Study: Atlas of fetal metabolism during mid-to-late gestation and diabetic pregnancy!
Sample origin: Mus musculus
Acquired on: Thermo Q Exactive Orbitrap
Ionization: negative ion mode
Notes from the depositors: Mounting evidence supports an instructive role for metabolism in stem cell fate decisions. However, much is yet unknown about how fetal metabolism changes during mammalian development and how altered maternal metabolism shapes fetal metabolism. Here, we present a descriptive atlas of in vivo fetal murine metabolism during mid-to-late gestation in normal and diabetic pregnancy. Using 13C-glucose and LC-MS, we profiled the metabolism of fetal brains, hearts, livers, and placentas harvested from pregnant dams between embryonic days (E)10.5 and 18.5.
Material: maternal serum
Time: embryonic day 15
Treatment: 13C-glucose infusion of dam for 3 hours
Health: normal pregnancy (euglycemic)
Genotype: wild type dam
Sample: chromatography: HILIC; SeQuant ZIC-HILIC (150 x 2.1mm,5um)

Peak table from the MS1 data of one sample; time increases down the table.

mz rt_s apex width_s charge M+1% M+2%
185.0802 606 2.1e4 192 - - -
255.0277 609 7.3e4 19 - - -
388.9714 609 7.2e4 32 - - -
661.0941 609 6.0e4 22 - - -
611.1414 609 5.6e4 16 - - -
719.0954 609 4.1e4 16 - - -
627.1356 609 3.4e4 13 - - -
703.1276 612 2.7e5 22 1 22 -
389.2534 612 1.7e5 13 - - -
388.8492 612 1.1e5 16 - - -
467.0260 612 1.1e5 13 - - -
97.2629 612 7.8e4 16 - - -
98.9653 612 5.9e4 383 - - -
185.0263 612 4.2e4 48 - - -
166.9736 612 3.3e4 13 - - -
119.0334 612 2.8e4 51 - - -
96.9929 612 2.3e4 32 - - -
142.0858 612 1.8e4 97 - - -
411.0303 615 4.4e5 48 - - -
96.9833 615 2.5e5 16 - - -
304.9810 615 1.7e5 16 - - -
306.9967 615 1.3e5 16 - - -
96.9622 615 1.2e5 26 - - -
194.8513 615 1.0e5 26 - - -
264.9416 615 6.4e4 10 - - -
112.9840 615 4.0e4 380 - - -
282.9519 615 2.4e4 19 - - -
389.1588 615 2.2e4 19 - - -
127.0497 615 2.0e4 100 - - -
261.1489 615 1.8e4 13 - - -
110.0232 615 1.7e4 353 - - -
146.0161 615 1.7e4 26 - - -
173.0804 615 1.3e4 19 - - -
508.9969 618 4.4e5 29 1 13 -
138.9690 618 4.2e5 16 - - -
96.9328 618 3.5e5 19 - - -
194.9968 618 2.4e5 22 - - -
307.0772 618 1.3e5 22 - - -
79.9554 618 9.7e4 13 - - -
216.9798 618 8.1e4 19 - - -
252.9137 618 6.1e4 16 - - -
877.0725 618 5.2e4 13 - - -
432.9656 618 4.9e4 22 - - -
180.9795 618 2.5e4 26 - - -
174.9358 622 3.9e5 22 - - -
176.9154 622 2.5e5 19 - - -
97.9579 622 2.4e5 19 - - -
254.8931 622 2.2e5 19 - - -
218.9037 622 1.6e5 29 - - -
406.0135 622 1.5e5 22 - - -
183.9976 622 9.5e4 42 - - -
292.8940 622 8.6e4 16 - - -
606.9643 622 8.5e4 16 - - -
198.9177 622 8.3e4 13 - - -
198.9260 622 7.0e4 13 - - -
503.9806 622 6.8e4 16 - - -
330.8494 622 6.3e4 19 - - -
405.0439 622 6.3e4 16 - - -
184.9321 622 5.3e4 218 - - -
236.8825 622 5.2e4 13 - - -
196.8916 622 3.9e4 16 - - -
367.0085 622 3.7e4 26 - - -
525.9298 622 3.6e4 19 - - -
997.0232 622 3.5e4 16 - - -
218.9121 622 3.5e4 19 - - -
197.9213 622 3.4e4 13 - - -
217.9076 622 3.3e4 19 - - -
196.9945 622 2.4e4 16 - - -
186.1124 622 2.2e4 32 - - -
194.9564 625 2.8e5 26 - - -
369.0039 625 2.5e5 38 - - -
336.8574 625 2.1e5 26 - - -
254.9027 625 1.5e5 29 - - -
232.8820 625 1.5e5 29 - - -
194.8891 625 1.1e5 13 - - -
316.8712 625 1.1e5 16 - - -
194.9445 625 9.7e4 22 - - -
413.0064 625 8.0e4 29 - - -
96.9637 625 6.6e4 13 - - -
96.9726 625 6.5e4 10 - - -
434.8229 625 6.3e4 13 - - -
182.9293 625 5.7e4 22 - - -
184.8934 625 4.5e4 45 - - -
466.9702 625 4.4e4 19 - - -
239.0586 625 4.2e4 383 - - -
532.9550 625 4.1e4 22 - - -
412.8533 625 3.8e4 13 - - -
352.8312 625 3.8e4 22 - - -
726.9153 625 3.6e4 22 - - -
368.0079 625 2.9e4 26 - - -
352.8699 625 2.8e4 19 - - -
134.9144 625 2.8e4 22 - - -
338.8531 625 2.3e4 22 - - -
94.9896 625 2.3e4 58 - - -
94.9543 625 2.2e4 29 - - -
704.9400 625 2.2e4 19 - - -
120.9362 625 1.4e4 19 - - -
176.0179 628 4.0e5 16 - - -
118.9404 628 2.6e5 26 - - -
308.0469 628 1.1e5 45 - - -
177.0214 628 1.0e5 16 - - -
628.9466 628 7.9e4 26 - - -
238.8903 628 3.6e4 13 - - -
294.8852 628 3.5e4 29 - - -
270.9244 628 3.5e4 19 - - -
374.8515 628 3.3e4 22 - - -
456.8051 628 3.2e4 16 - - -
296.9206 628 2.9e4 13 - - -
218.9429 628 2.4e4 13 - - -
159.0647 628 1.7e4 29 - - -
85.0279 631 3.2e5 29 - - -
194.9351 631 2.9e5 32 - - -
131.0244 631 2.3e5 16 - - -
216.9175 631 9.2e4 22 - - -
173.0673 631 6.1e4 16 - - -
86.0312 631 6.0e4 19 - - -
272.9134 631 4.0e4 29 - - -
433.0111 631 3.3e4 81 - - -
129.0335 631 3.2e4 13 - - -
336.8667 631 2.6e4 32 - - -
87.0345 631 2.5e4 13 - - -
173.9859 631 2.4e4 13 - - -
96.9788 631 2.3e4 48 - - -
427.9949 631 1.8e4 19 - - -
334.8686 631 1.7e4 16 - - -
87.0069 635 3.1e5 9 - - -
113.0135 635 1.7e5 13 - - -
114.0170 635 6.1e4 13 - - -
314.8850 635 5.1e4 32 - - -
510.9811 635 4.6e4 22 - - -
249.1437 635 4.3e4 13 - - -
184.9511 635 3.8e4 48 - - -
128.0701 635 2.9e4 32 - - -
191.9939 638 2.6e5 22 - - -
191.0366 638 2.1e5 16 1 22 -
192.9942 638 1.3e5 16 - - -
291.9958 638 1.2e5 16 1 25 -
362.9177 638 7.0e4 22 - - -
193.9981 638 5.5e4 12 - - -
312.9316 638 5.4e4 16 - - -
192.0055 638 4.2e4 22 - - -
110.9940 638 4.0e4 16 - - -
296.9808 638 3.8e4 16 - - -
296.9715 638 3.7e4 16 - - -
228.2037 638 2.8e4 61 - - -
213.0770 638 2.4e4 155 - - -
365.9274 638 1.9e4 13 - - -
118.9026 638 1.9e4 155 - - -
823.0722 638 1.9e4 16 - - -
405.0269 641 4.4e5 19 - - -
113.0138 641 2.8e5 13 - - -
372.9690 641 2.2e5 25 1 30 -
406.0303 641 2.0e5 19 - - -
264.9510 641 2.0e5 35 1 10 -
217.0145 641 1.7e5 19 - - -
483.1080 641 1.6e5 22 1 36 19
406.9906 641 1.5e5 12 - - -
407.0337 641 1.5e5 16 - - -
293.9961 641 1.4e5 22 1 12 96
88.0104 641 1.0e5 19 - - -
407.9942 641 7.6e4 12 - - -
408.0364 641 7.2e4 16 - - -
291.2135 641 6.8e4 16 - - -
524.9730 641 6.7e4 35 - - -
95.0047 641 6.6e4 22 - - -
374.9579 641 5.7e4 19 - - -
371.9729 641 5.3e4 25 - - -
326.9419 641 5.3e4 19 - - -
430.9156 641 5.0e4 16 - - -
408.9971 641 4.9e4 9 - - -
218.0180 641 4.6e4 16 - - -
408.9336 641 4.3e4 12 - - -
216.0188 641 4.0e4 16 - - -
421.0007 641 4.0e4 19 - - -
84.0201 641 3.8e4 16 - - -
425.0010 641 3.7e4 12 - - -
409.0404 641 3.5e4 19 - - -
89.0138 641 3.4e4 25 - - -
313.9779 641 3.3e4 22 - - -
250.9854 641 3.2e4 22 - - -
130.9970 641 3.0e4 22 - - -
619.9892 641 2.9e4 29 - - -
619.0339 641 2.7e4 19 - - -
88.0025 641 2.0e4 160 - - -
121.0643 641 1.7e4 86 - - -
148.0318 641 1.7e4 19 - - -
163.0597 641 1.6e4 139 - - -
191.0069 644 2.6e5 25 - - -
191.0537 644 1.9e5 25 1 23 86
191.0016 644 1.6e5 22 - - -
190.9793 644 1.3e5 22 - - -
191.0325 644 1.2e5 19 - - -
192.9973 644 1.1e5 22 - - -
191.0401 644 8.8e4 16 - - -
190.9952 644 8.5e4 22 - - -
162.9564 644 7.8e4 782 - - -
603.0637 644 7.2e4 38 1 40 -
189.1237 644 7.0e4 19 - - -
267.9612 644 5.1e4 35 - - -
408.9442 644 4.7e4 25 - - -
